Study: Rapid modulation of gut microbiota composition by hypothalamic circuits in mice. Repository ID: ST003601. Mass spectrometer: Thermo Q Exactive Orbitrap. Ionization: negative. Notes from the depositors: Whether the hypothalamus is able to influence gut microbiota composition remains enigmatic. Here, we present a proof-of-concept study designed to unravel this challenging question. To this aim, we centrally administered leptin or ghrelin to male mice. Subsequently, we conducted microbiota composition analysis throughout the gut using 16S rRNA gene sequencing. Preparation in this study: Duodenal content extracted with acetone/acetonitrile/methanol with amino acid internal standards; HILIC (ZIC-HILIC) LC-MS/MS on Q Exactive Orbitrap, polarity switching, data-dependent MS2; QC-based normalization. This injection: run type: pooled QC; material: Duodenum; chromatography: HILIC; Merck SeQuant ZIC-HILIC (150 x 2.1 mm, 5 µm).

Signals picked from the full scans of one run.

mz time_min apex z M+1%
149.996 0.46 4.7e6 - -
91.004 0.57 6.9e7 - -
146.967 0.57 8.0e6 1 0
61.988 0.57 7.9e6 - -
133.016 0.62 1.1e6 - -
91.004 0.78 7.1e7 - -
465.305 0.84 3.5e7 - -
265.148 0.84 9.2e6 - -
293.179 0.84 2.4e6 - -
327.233 0.89 5.6e6 - -
303.233 0.89 2.1e6 - -
313.239 0.95 1.2e7 - -
399.276 0.95 3.4e6 - -
423.275 0.95 1.0e6 - -
112.987 1.00 1.6e7 1 2
128.037 1.00 3.0e6 - -
92.008 1.00 2.1e6 - -
321.211 1.00 1.0e6 - -
91.004 1.06 9.8e7 1 0
498.290 1.06 5.3e7 1 28
512.269 1.06 3.1e7 1 28
149.996 1.06 1.2e7 1 5
277.123 1.06 1.0e6 1 13
126.937 1.12 1.2e6 - -
89.025 1.12 1.1e6 - -
121.031 1.18 1.2e6 - -
61.988 1.23 9.8e6 - -
451.270 1.23 2.9e6 - -
182.990 1.29 1.2e8 1 3
228.995 1.29 7.2e7 1 4
514.284 1.29 1.2e7 1 28
437.291 1.29 2.6e6 - -
132.993 1.29 2.5e6 - -
166.995 1.29 1.1e6 - -
117.057 1.34 6.1e7 - -
129.057 1.34 5.8e7 1 7
172.099 1.34 3.2e7 - -
131.073 1.34 9.2e6 - -
103.041 1.34 8.9e6 1 4
83.025 1.34 4.2e6 - -
187.099 1.34 2.5e6 - -
124.956 1.34 1.8e6 - -
112.956 1.34 1.1e6 - -
96.961 1.34 1.1e6 - -
143.036 1.34 1.0e6 - -
373.260 1.34 9.9e5 - -
149.996 1.40 6.7e6 - -
158.083 1.40 4.3e6 - -
145.052 1.40 1.3e6 - -
375.276 1.40 1.2e6 - -
222.027 1.45 2.9e7 - -
465.305 1.45 2.6e7 - -
190.055 1.45 1.5e7 - -
265.148 1.45 6.9e6 - -
202.109 1.45 3.5e6 - -
451.270 1.45 2.9e6 - -
128.037 1.45 1.7e6 - -
144.068 1.45 1.0e6 - -
112.987 1.51 2.4e8 - -
135.972 1.51 3.7e7 1 2
206.013 1.51 3.3e7 - -
68.996 1.51 1.3e7 - -
135.031 1.51 7.9e6 - -
453.286 1.51 5.3e6 1 22
89.023 1.51 5.0e6 - -
296.981 1.51 1.6e6 - -
407.281 1.51 1.3e6 - -
178.052 1.51 1.1e6 - -
385.223 1.56 2.0e7 1 20
371.208 1.56 1.4e7 - -
130.052 1.56 1.1e7 - -
273.020 1.56 8.9e6 - -
131.036 1.56 5.4e6 - -
129.021 1.56 2.8e6 - -
89.028 1.56 2.0e6 - -
147.067 1.56 1.7e6 - -
255.010 1.56 1.6e6 - -
89.029 1.56 1.3e6 - -
89.025 1.61 3.6e8 1 3
115.041 1.61 2.4e6 - -
162.024 1.61 1.8e6 - -
736.520 1.61 1.4e6 1 42
363.018 1.61 1.1e6 - -
337.039 1.67 1.6e7 1 15
253.018 1.67 2.5e6 - -
219.015 1.67 2.0e6 - -
263.041 1.67 1.3e6 - -
321.044 1.72 3.5e7 1 15
218.104 1.72 3.1e7 1 9
163.026 1.72 6.0e6 - -
90.028 1.72 4.7e6 - -
254.080 1.72 4.7e6 - -
281.099 1.72 4.0e6 - -
207.052 1.72 3.4e6 - -
333.007 1.72 2.8e6 - -
152.997 1.72 1.0e6 - -
426.196 1.72 1.0e6 1 22
259.130 1.78 2.9e6 - -
273.038 1.78 1.1e6 - -
115.005 1.83 5.4e6 - -
192.034 1.83 1.5e6 - -
241.120 1.83 9.8e5 - -
514.284 1.89 5.2e6 1 36
61.988 1.89 3.9e6 - -
201.089 1.89 3.6e6 - -
86.000 1.89 1.9e6 - -
293.063 1.89 1.4e6 - -
346.169 1.89 1.2e6 1 15
117.021 1.94 3.9e8 1 5
111.021 1.94 6.3e6 - -
301.015 1.94 4.5e6 - -
253.018 1.94 1.8e6 - -
482.294 1.94 1.7e6 1 27
267.027 1.94 1.7e6 - -
351.091 1.94 1.6e6 - -
478.263 1.94 1.5e6 - -
193.018 1.94 1.1e6 - -
264.018 1.99 2.9e7 - -
231.992 1.99 2.1e6 - -
92.008 1.99 1.5e6 - -
178.881 1.99 1.1e6 - -
241.013 2.05 1.2e8 1 8
173.010 2.05 9.2e7 1 6
219.015 2.05 5.8e7 1 7
143.000 2.05 4.6e7 1 6
205.036 2.05 3.7e7 1 7
251.041 2.05 2.9e7 1 9
379.052 2.05 2.5e7 - -
347.026 2.05 1.7e7 - -
112.989 2.05 9.4e6 - -
129.021 2.05 8.7e6 1 4
99.010 2.05 8.2e6 1 4
145.015 2.05 6.8e6 1 6
208.986 2.05 6.6e6 1 5
323.062 2.05 5.0e6 1 8
111.010 2.05 3.9e6 1 5
319.028 2.05 2.6e6 1 7
249.025 2.05 1.6e6 - -
175.026 2.05 1.3e6 - -
124.989 2.05 9.8e5 - -
295.067 2.10 1.7e7 1 10
268.031 2.10 1.3e7 1 9
263.041 2.10 1.0e7 1 10
126.954 2.10 5.4e6 - -
236.005 2.10 2.3e6 1 7
75.009 2.10 2.2e6 - -
116.037 2.10 2.2e6 - -
281.051 2.10 1.6e6 - -
85.030 2.10 1.2e6 - -
332.979 2.10 1.2e6 - -
161.047 2.16 4.5e6 - -
305.070 2.16 1.0e6 - -
188.003 2.27 1.7e6 - -
778.572 2.27 9.9e5 1 52
75.009 2.32 1.1e6 - -
68.996 2.32 9.6e5 - -
115.005 2.38 7.3e7 1 4
231.015 2.38 2.2e7 1 8
160.063 2.38 1.1e7 1 7
71.014 2.38 5.2e6 - -
161.010 2.38 2.4e6 - -
387.203 2.38 2.3e6 1 21
179.039 2.38 2.1e6 - -
817.504 2.38 1.8e6 1 49
232.065 2.38 1.0e6 1 8
91.004 2.43 7.3e7 - -
429.213 2.43 1.5e6 1 21
196.977 2.49 8.7e7 1 4
91.004 2.54 7.2e7 - -
87.009 2.54 5.2e6 1 6
415.198 2.54 2.4e6 1 24
343.163 2.54 2.2e6 1 16
406.158 2.54 1.3e6 - -
87.009 2.60 9.8e6 1 3
510.253 2.60 9.8e6 1 28
61.988 2.60 9.6e6 - -
126.937 2.60 4.0e6 1 3
494.258 2.60 3.8e6 1 28
515.268 2.60 3.7e6 1 25
80.975 2.60 2.8e6 - -
217.018 2.60 2.5e6 - -
392.139 2.60 2.4e6 1 20
226.997 2.60 2.0e6 1 7
159.031 2.60 1.9e6 - -
393.065 2.60 1.9e6 1 17
554.317 2.60 1.7e6 1 29
769.506 2.60 1.6e6 1 49
237.081 2.60 1.6e6 - -
319.097 2.60 1.6e6 - -
133.052 2.60 1.2e6 - -
367.013 2.60 1.2e6 1 16
145.052 2.60 1.0e6 - -
155.000 2.60 9.4e5 - -
496.274 2.65 3.3e7 1 28
273.007 2.65 1.4e7 1 10
128.037 2.65 7.1e6 - -
187.073 2.65 3.1e6 - -
364.180 2.65 2.8e6 1 18
242.997 2.65 2.8e6 1 11
68.996 2.65 9.5e5 - -
464.302 2.76 3.0e6 1 29
128.037 2.82 2.5e7 1 5
182.047 2.82 5.5e6 1 9
160.045 2.87 2.4e7 1 6
481.208 2.93 3.9e6 1 27
119.036 2.93 2.1e6 1 4
103.005 2.98 1.8e6 - -
231.099 2.98 1.3e6 1 9
245.013 2.98 1.2e6 1 10
206.046 3.03 2.3e7 1 11
242.023 3.03 3.5e6 1 9
318.029 3.03 3.1e6 1 11
269.041 3.03 1.6e6 - -
343.082 3.03 1.1e6 - -
91.004 3.09 7.2e7 - -
110.977 3.09 3.3e7 1 1
333.958 3.09 1.5e6 - -
126.906 3.19 3.5e7 - -
196.977 3.25 3.7e7 1 4
512.269 3.30 3.0e8 1 31
333.007 3.30 2.3e6 1 18
223.065 3.30 1.3e6 1 13
128.070 3.30 1.2e6 - -
246.992 3.30 1.2e6 - -
320.117 3.30 9.9e5 - -
498.290 3.36 1.1e8 1 29
496.274 3.36 4.0e7 1 27
61.988 3.36 1.3e7 - -
510.253 3.36 6.5e6 1 28
103.005 3.36 5.2e6 1 4
126.937 3.36 1.8e6 - -
365.070 3.36 1.8e6 - -
245.984 3.36 1.3e6 - -
128.934 3.36 1.2e6 - -
545.277 3.36 1.1e6 - -
275.023 3.36 1.1e6 - -
494.258 3.36 9.8e5 1 31
194.047 3.36 9.4e5 - -
531.298 3.36 9.4e5 - -
214.019 3.36 9.4e5 - -
189.041 3.41 3.3e6 1 7
381.102 3.41 2.5e6 1 20
119.036 3.41 2.4e6 - -
199.073 3.41 1.3e6 - -
188.057 3.46 2.8e7 1 8
226.997 3.46 1.3e6 - -
687.356 3.46 9.5e5 1 39
91.004 3.52 7.2e7 - -
146.047 3.52 1.4e7 1 5
195.052 3.52 6.1e6 1 6
185.023 3.52 4.3e6 1 5
149.047 3.52 2.3e6 1 5
68.996 3.52 9.5e5 - -
209.042 3.57 9.4e5 1 9
89.025 3.63 1.3e7 - -
146.029 3.63 6.2e6 - -
61.988 3.68 1.1e7 - -
128.037 3.68 1.9e6 - -
147.031 3.68 1.5e6 1 7
351.069 3.68 1.4e6 1 16
212.042 3.68 1.3e6 1 5
254.015 3.68 1.3e6 1 5
132.869 3.68 1.3e6 - -
91.004 3.79 7.1e7 - -
147.031 3.79 2.2e6 1 5
128.037 3.84 1.7e6 - -
61.988 3.90 1.8e6 - -
91.004 4.22 6.9e7 - -
512.269 4.28 4.5e7 1 29
212.003 4.33 1.7e6 - -
515.267 4.39 1.3e6 1 25
312.095 4.44 1.5e6 1 11
494.258 4.44 1.1e6 1 25
254.982 4.50 6.4e6 1 6
174.042 4.50 4.3e6 1 6
61.988 4.50 2.1e6 - -
135.033 4.55 1.0e8 1 6
181.038 4.55 3.0e6 1 5
279.995 4.55 1.6e6 1 8
136.029 4.55 1.4e6 1 6
171.009 4.55 1.1e6 - -
554.316 4.55 1.0e6 1 33
91.004 4.60 7.9e7 1 0
747.519 4.60 1.8e6 1 45
117.021 4.60 1.7e6 - -
128.037 4.60 1.6e6 - -
185.023 4.71 6.4e6 1 5
149.047 4.71 2.2e6 1 5
92.008 4.71 1.8e6 - -
212.042 4.71 1.4e6 1 6
86.000 4.71 1.3e6 - -
134.048 4.71 1.2e6 1 6
68.996 4.71 9.6e5 - -
89.025 4.76 8.4e6 - -
105.020 4.76 7.7e6 1 4
61.988 4.76 4.1e6 - -
187.073 4.82 5.0e6 1 8
132.869 4.82 1.1e6 - -
147.031 4.88 2.6e6 1 5
91.004 4.93 8.1e7 1 0
226.997 4.93 7.2e6 1 5
195.052 4.93 5.3e6 1 7
254.015 4.93 1.8e6 1 6
86.000 4.93 1.3e6 - -
126.937 4.93 1.3e6 - -
404.193 4.93 1.3e6 1 22
421.137 4.99 1.2e6 1 17
279.039 5.04 1.1e7 1 9
306.058 5.04 6.9e6 1 8
289.068 5.10 1.9e7 1 11
243.062 5.10 1.2e7 1 9
395.096 5.10 3.0e6 - -
92.008 5.10 1.8e6 - -
349.089 5.10 1.4e6 1 11
151.027 5.15 8.8e7 1 5
758.357 5.15 2.4e6 1 37
303.060 5.15 2.1e6 1 9
152.024 5.15 1.3e6 1 5
214.022 5.15 1.1e6 1 9
666.319 5.21 3.1e6 1 33
61.988 5.21 2.2e6 - -
91.004 5.26 7.9e7 - -
173.058 5.32 1.8e6 1 6
133.016 5.37 1.7e7 1 5
173.010 5.37 5.7e6 1 7
105.020 5.37 2.0e6 - -
129.021 5.37 1.2e6 1 8
91.004 5.80 7.3e7 - -
514.285 5.86 1.6e8 1 30
500.269 5.96 2.4e6 1 26
357.080 5.96 1.8e6 - -
61.988 5.96 9.5e5 - -
512.269 6.02 9.5e7 1 30
510.253 6.07 2.6e6 1 31
487.237 6.07 2.5e6 - -
91.004 6.13 9.4e7 - -
133.016 6.18 3.7e7 1 4
203.068 6.18 2.9e6 1 8
128.037 6.18 1.8e6 - -
61.988 6.18 1.6e6 - -
226.997 6.18 1.5e6 - -
117.021 6.18 1.2e6 - -
115.005 6.18 1.1e6 1 5
247.094 6.18 1.0e6 - -
209.067 6.24 5.4e6 1 7
91.004 6.29 8.8e7 - -
766.542 6.62 1.9e6 1 48
742.540 6.79 1.2e6 1 51
89.025 6.84 4.6e6 - -
514.253 6.95 1.9e6 - -
514.285 7.00 4.2e8 1 31
128.574 7.00 1.8e6 - -
512.268 7.06 5.4e6 1 27
112.988 7.06 2.4e6 - -
61.988 7.06 1.8e6 - -
180.982 7.11 2.4e6 - -
112.989 7.11 1.0e6 - -
228.994 7.17 2.6e7 1 6
226.997 7.17 2.3e7 1 6
254.016 7.17 2.3e7 1 7
237.026 7.17 7.7e6 1 8
173.010 7.17 7.5e6 1 6
99.010 7.17 4.7e6 1 4
129.021 7.17 3.9e6 1 5
149.996 7.17 3.2e6 - -
219.015 7.17 2.9e6 1 8
143.000 7.17 2.4e6 1 5
530.278 7.17 2.3e6 1 30
191.021 7.17 1.9e6 1 7
325.041 7.17 1.9e6 1 10
236.005 7.17 1.5e6 1 7
145.015 7.17 1.3e6 1 7
281.051 7.17 1.1e6 - -
132.869 7.17 9.7e5 - -
85.030 7.17 9.6e5 - -
92.008 7.22 2.7e6 - -
134.019 7.22 1.2e6 - -
358.045 7.22 1.0e6 - -
112.987 7.27 7.0e6 - -
166.019 7.27 6.5e6 1 4
270.946 7.33 1.7e7 1 7
117.021 7.33 7.7e6 1 5
78.919 7.33 4.8e6 - -
80.917 7.33 4.8e6 - -
128.037 7.33 2.7e6 - -
197.067 7.33 2.1e6 1 6
288.619 7.33 2.1e6 2 30
151.062 7.33 1.9e6 1 7
199.997 7.33 1.2e6 2 15
256.949 7.33 1.1e6 - -
254.951 7.33 1.1e6 - -
267.073 7.38 1.1e8 1 11
133.016 7.38 2.8e7 - -
313.079 7.38 4.1e6 - -
348.087 7.38 3.4e6 1 12
495.119 7.38 2.6e6 1 21
268.070 7.38 1.2e6 - -
135.032 7.38 1.1e6 1 6
89.025 7.43 9.2e6 1 3
786.532 7.43 1.1e6 1 50
